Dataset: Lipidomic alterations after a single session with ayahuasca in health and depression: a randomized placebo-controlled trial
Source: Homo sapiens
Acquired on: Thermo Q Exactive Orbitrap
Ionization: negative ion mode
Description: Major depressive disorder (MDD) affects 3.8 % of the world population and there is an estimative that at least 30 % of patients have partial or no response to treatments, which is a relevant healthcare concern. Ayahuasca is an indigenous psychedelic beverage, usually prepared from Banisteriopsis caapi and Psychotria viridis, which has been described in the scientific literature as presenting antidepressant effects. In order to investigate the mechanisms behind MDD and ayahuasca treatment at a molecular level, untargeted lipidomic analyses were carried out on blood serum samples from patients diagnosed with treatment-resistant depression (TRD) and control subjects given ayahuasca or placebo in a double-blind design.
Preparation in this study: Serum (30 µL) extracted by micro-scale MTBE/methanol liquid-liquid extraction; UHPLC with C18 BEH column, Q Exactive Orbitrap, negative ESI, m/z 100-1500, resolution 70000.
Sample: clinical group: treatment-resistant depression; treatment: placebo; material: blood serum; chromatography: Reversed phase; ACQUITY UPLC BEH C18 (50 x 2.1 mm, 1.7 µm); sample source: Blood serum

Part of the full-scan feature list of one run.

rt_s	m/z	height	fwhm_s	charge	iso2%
679	980.6053	3.9e5	14	1	-
679	806.6186	3.9e5	21	-	-
679	377.9671	2.5e5	16	-	-
679	669.2960	2.5e5	27	-	-
679	213.0155	2.4e5	10	-	-
679	447.2239	2.3e5	10	-	-
679	357.2285	2.1e5	8	-	-
679	764.5998	2.1e5	6	-	-
679	843.5925	2.0e5	6	-	-
679	273.0983	2.0e5	3	-	-
680	593.2776	2.6e5	17	-	-
680	418.9680	2.0e5	5	-	-
680	469.1582	1.9e5	12	-	-
680	971.8321	1.8e5	9	-	-
680	217.0881	1.7e5	11	-	-
681	633.6552	5.2e5	7	-	-
681	800.5564	2.5e5	10	-	-
681	1075.5919	2.4e5	11	-	-
681	241.1810	2.3e5	4	-	-
681	549.5257	2.0e5	5	-	-
681	311.2227	1.7e5	6	-	-
681	531.3174	1.7e5	5	-	-
681	365.2364	1.6e5	12	-	-
681	158.1267	3.9e5	64	-	-
681	209.0672	2.4e5	8	-	-
681	170.9112	2.2e5	9	-	-
681	477.2703	2.1e5	12	-	-
681	297.0083	2.1e5	13	-	-
681	475.1748	2.0e5	13	-	-
681	196.9943	1.6e5	6	-	-
682	740.5236	4.7e5	12	-	-
682	634.6589	3.8e5	6	-	-
682	843.8538	3.5e5	9	-	-
682	216.9890	2.1e5	7	-	-
682	627.0178	1.9e5	6	-	-
682	141.0615	1.8e5	17	-	-
683	850.6333	3.1e5	10	-	-
683	509.3519	2.6e5	8	-	-
683	465.9869	2.6e5	8	-	-
683	445.2083	1.8e5	9	-	-
